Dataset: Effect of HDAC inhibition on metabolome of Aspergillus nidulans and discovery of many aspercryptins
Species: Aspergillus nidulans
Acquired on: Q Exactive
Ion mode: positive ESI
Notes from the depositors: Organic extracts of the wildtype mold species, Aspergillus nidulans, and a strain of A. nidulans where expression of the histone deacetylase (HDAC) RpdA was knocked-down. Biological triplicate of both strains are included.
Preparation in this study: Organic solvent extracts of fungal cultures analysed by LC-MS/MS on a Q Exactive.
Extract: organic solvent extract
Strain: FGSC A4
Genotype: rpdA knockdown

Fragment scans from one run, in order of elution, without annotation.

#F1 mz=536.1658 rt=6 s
#1 91.058 52
#2 149.045 86
#3 167.055 224
#4 221.084 24
#5 223.064 61
#6 239.095 93
#7 259.060 34
#8 281.051 107
#9 299.062 1000
#10 300.062 78
#11 344.976 98
#12 359.028 103
#13 415.037 228
#14 416.037 30
#15 503.107 25

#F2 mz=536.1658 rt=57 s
#1 91.058 52
#2 149.045 95
#3 167.055 259
#4 223.064 57
#5 239.095 102
#6 259.060 27
#7 281.051 103
#8 299.062 1000
#9 300.062 65
#10 344.976 92
#11 359.028 126
#12 415.037 234

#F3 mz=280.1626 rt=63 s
#1 57.071 114
#2 149.023 1000
#3 150.027 115
#4 167.034 27

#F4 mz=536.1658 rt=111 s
#1 91.058 60
#2 149.045 110
#3 167.056 235
#4 223.064 59
#5 239.095 95
#6 281.051 106
#7 299.062 1000
#8 300.062 70
#9 344.977 74
#10 359.028 148
#11 415.037 237
#12 416.037 23
#13 503.107 25

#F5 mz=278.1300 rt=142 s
#1 57.071 63
#2 129.018 30
#3 133.050 41
#4 149.023 594
#5 157.050 1000
#6 158.053 106
#7 167.034 23
#8 185.045 20
#9 203.091 36

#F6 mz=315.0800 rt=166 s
#1 90.977 279
#2 91.055 1000
#3 92.058 529
#4 129.988 20
#5 132.003 23
#6 133.982 24
#7 149.023 412
#8 150.027 311
#9 151.028 27
#10 315.084 50

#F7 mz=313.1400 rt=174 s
#1 90.977 126
#2 91.055 1000
#3 149.023 520

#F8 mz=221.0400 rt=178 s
#1 57.071 42
#2 81.001 92
#3 90.977 1000
#4 109.032 78
#5 109.102 41
#6 111.081 90
#7 137.096 49
#8 153.091 45
#9 165.091 88
#10 175.148 91
#11 179.106 41
#12 193.126 95
#13 193.159 140
#14 203.052 84
#15 203.180 69
#16 205.159 291
#17 206.162 57
#18 221.042 245

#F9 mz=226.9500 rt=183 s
#1 90.977 1000
#2 119.008 21
#3 158.964 150

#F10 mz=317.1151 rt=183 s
#1 90.977 328
#2 97.029 59
#3 120.966 27
#4 133.983 42
#5 135.003 219
#6 136.062 169
#7 159.028 127
#8 167.029 342
#9 180.894 36
#10 195.003 1000
#11 203.053 39
#12 205.068 34
#13 249.071 40
#14 272.993 39
#15 275.075 40
#16 275.095 29
#17 288.988 126
#18 317.120 34

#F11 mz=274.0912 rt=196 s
#1 90.977 11
#2 150.055 7
#3 151.039 12
#4 158.044 32
#5 159.028 237
#6 205.068 354
#7 206.072 36
#8 227.050 54
#9 228.999 25
#10 229.050 19
#11 232.981 8
#12 247.060 7
#13 258.136 18
#14 274.091 1000

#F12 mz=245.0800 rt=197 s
#1 86.097 48
#2 87.045 20
#3 100.076 31
#4 112.051 37
#5 113.035 164
#6 127.050 29
#7 128.054 26
#8 158.024 48
#9 181.097 22
#10 192.009 141
#11 203.052 688
#12 204.056 63
#13 205.068 1000
#14 209.055 20
#15 216.977 29
#16 245.079 524

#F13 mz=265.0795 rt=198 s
#1 82.946 38
#2 128.954 21
#3 139.036 67
#4 142.948 18
#5 149.032 717
#6 150.078 57
#7 158.996 30
#8 177.091 375
#9 194.081 19
#10 194.995 96
#11 197.040 76
#12 205.068 23
#13 222.076 39
#14 222.990 167
#15 223.065 26
#16 223.993 19
#17 235.998 28
#18 265.079 1000

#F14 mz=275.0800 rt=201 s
#1 145.047 21
#2 153.055 25
#3 158.044 32
#4 159.028 1000
#5 206.072 33
#6 229.000 76
#7 229.050 83
#8 247.060 39
#9 257.081 27
#10 258.136 181

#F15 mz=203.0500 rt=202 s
#1 105.019 75
#2 115.039 21
#3 125.096 22
#4 129.018 101
#5 133.050 205
#6 139.037 55
#7 142.039 52
#8 156.036 28
#9 157.050 637
#10 158.053 14
#11 161.096 14
#12 162.036 15
#13 171.041 34
#14 171.063 18
#15 184.049 25
#16 193.055 56
#17 203.053 1000

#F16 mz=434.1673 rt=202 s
#1 98.985 21
#2 136.062 29
#3 145.047 46
#4 149.023 24
#5 157.084 29
#6 299.110 31
#7 300.109 268
#8 301.113 48
#9 311.053 43
#10 318.120 1000
#11 319.123 60
#12 365.105 44
#13 434.167 167

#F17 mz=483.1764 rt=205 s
#1 123.056 531
#2 167.070 50
#3 205.068 873
#4 241.086 59
#5 257.081 55
#6 269.081 570
#7 283.096 213
#8 297.076 92
#9 301.107 1000
#10 301.141 627
#11 302.111 39
#12 311.091 94
#13 315.123 251
#14 329.102 793
#15 330.105 42
#16 331.118 216
#17 343.117 108
#18 361.128 124

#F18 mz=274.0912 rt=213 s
#1 90.977 16
#2 145.047 12
#3 151.039 20
#4 158.044 31
#5 159.028 234
#6 185.057 16
#7 205.068 355
#8 206.072 40
#9 227.050 61
#10 229.000 42
#11 229.049 20
#12 229.927 11
#13 246.988 10
#14 247.060 8
#15 257.081 8
#16 258.136 16
#17 274.091 1000

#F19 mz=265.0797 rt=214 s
#1 82.946 49
#2 128.954 60
#3 139.036 56
#4 142.948 323
#5 149.032 692
#6 158.997 54
#7 162.992 30
#8 175.112 31
#9 177.007 33
#10 177.091 555
#11 194.995 69
#12 196.878 36
#13 197.040 131
#14 205.068 45
#15 222.076 33
#16 222.990 104
#17 235.998 94
#18 265.079 1000

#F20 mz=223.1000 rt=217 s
#1 132.958 46
#2 149.023 1000
#3 150.027 26
#4 175.977 33
#5 177.055 594
#6 178.058 20
#7 179.000 38
#8 194.995 364
#9 200.972 29

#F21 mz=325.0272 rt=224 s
#1 124.938 27
#2 142.948 1000
#3 145.047 45
#4 149.023 100
#5 175.058 21
#6 205.068 259

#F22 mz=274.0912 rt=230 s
#1 151.039 43
#2 158.044 37
#3 159.028 422
#4 185.057 102
#5 188.924 29
#6 205.068 109
#7 211.917 26
#8 212.925 49
#9 213.932 98
#10 226.940 37
#11 229.050 26
#12 229.927 124
#13 230.936 47
#14 231.943 57
#15 255.016 44
#16 256.951 29
#17 258.136 36
#18 274.091 1000

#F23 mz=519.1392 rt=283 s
#1 73.048 25
#2 91.058 113
#3 149.045 113
#4 167.055 376
#5 221.084 20
#6 223.063 58
#7 225.043 26
#8 239.095 91
#9 281.051 112
#10 299.062 1000
#11 300.062 54
#12 344.976 196
#13 359.028 150
#14 415.037 139

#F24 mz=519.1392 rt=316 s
#1 91.058 135
#2 149.045 113
#3 167.055 275
#4 221.085 22
#5 223.064 44
#6 239.095 66
#7 281.051 107
#8 299.062 1000
#9 300.062 39
#10 344.976 188
#11 359.028 109
#12 415.037 113

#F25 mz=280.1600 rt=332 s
#1 57.071 115
#2 149.023 1000
#3 150.027 117
#4 167.034 31

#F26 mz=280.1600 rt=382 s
#1 57.071 113
#2 149.023 1000
#3 150.027 114
#4 167.034 29

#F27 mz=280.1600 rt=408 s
#1 57.071 110
#2 149.023 1000
#3 150.027 120
#4 167.034 29

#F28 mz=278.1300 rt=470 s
#1 57.071 62
#2 129.018 26
#3 133.050 38
#4 149.023 598
#5 157.049 1000
#6 158.053 106
#7 167.034 22
#8 203.091 37

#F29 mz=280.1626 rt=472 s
#1 57.071 102
#2 149.023 1000
#3 150.027 119
#4 167.034 30

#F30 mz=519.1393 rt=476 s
#1 73.048 33
#2 91.058 130
#3 149.045 132
#4 167.056 344
#5 221.084 21
#6 223.063 39
#7 225.043 22
#8 239.095 88
#9 281.051 101
#10 299.062 1000
#11 300.062 42
#12 344.977 177
#13 359.028 115
#14 415.037 145
